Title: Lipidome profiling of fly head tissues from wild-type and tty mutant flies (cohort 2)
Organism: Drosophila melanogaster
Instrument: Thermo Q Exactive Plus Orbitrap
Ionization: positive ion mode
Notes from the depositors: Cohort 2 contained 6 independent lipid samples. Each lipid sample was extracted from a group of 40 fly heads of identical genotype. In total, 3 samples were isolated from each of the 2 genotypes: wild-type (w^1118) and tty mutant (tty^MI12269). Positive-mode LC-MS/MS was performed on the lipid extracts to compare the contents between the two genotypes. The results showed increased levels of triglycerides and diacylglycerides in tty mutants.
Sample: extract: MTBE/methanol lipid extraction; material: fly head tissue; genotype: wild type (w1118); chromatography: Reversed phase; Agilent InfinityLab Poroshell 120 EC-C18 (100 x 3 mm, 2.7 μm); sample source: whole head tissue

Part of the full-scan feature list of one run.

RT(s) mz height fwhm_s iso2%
474 311.126 8.3e5 20 -
474 609.902 4.8e5 14 -
474 398.230 2.9e5 11 -
474 689.437 2.5e5 12 -
474 655.904 2.1e5 13 -
474 611.878 1.5e5 14 -
475 454.337 1.3e5 12 -
476 307.094 1.0e6 27 -
476 609.400 7.3e5 14 -
476 667.424 2.0e5 15 -
476 587.387 6.1e5 12 -
476 337.074 1.8e5 15 -
476 589.865 1.3e5 11 -
477 302.138 3.0e5 24 -
477 645.410 2.0e5 11 -
477 349.059 1.3e5 20 -
477 528.337 1.3e5 11 -
478 327.078 4.6e5 18 -
478 565.374 4.3e5 14 -
478 330.227 1.7e5 14 -
478 414.182 1.6e5 20 -
478 410.311 1.5e5 12 -
478 301.312 1.9e5 12 -
478 550.350 1.4e5 16 -
479 321.287 3.6e5 12 -
479 623.397 2.0e5 10 -
479 325.254 1.8e5 11 -
479 389.373 1.4e5 11 -
479 572.865 1.2e5 14 -
479 464.277 3.5e5 13 -
479 565.876 2.3e5 16 -
479 543.862 1.8e5 13 -
480 300.309 1.1e6 13 -
480 521.348 1.9e5 12 -
480 331.241 1.6e5 12 -
480 623.899 1.3e5 9 -
481 450.873 1.1e6 23 -
481 324.250 9.7e5 13 -
481 543.361 3.3e5 15 -
481 527.261 1.7e5 13 -
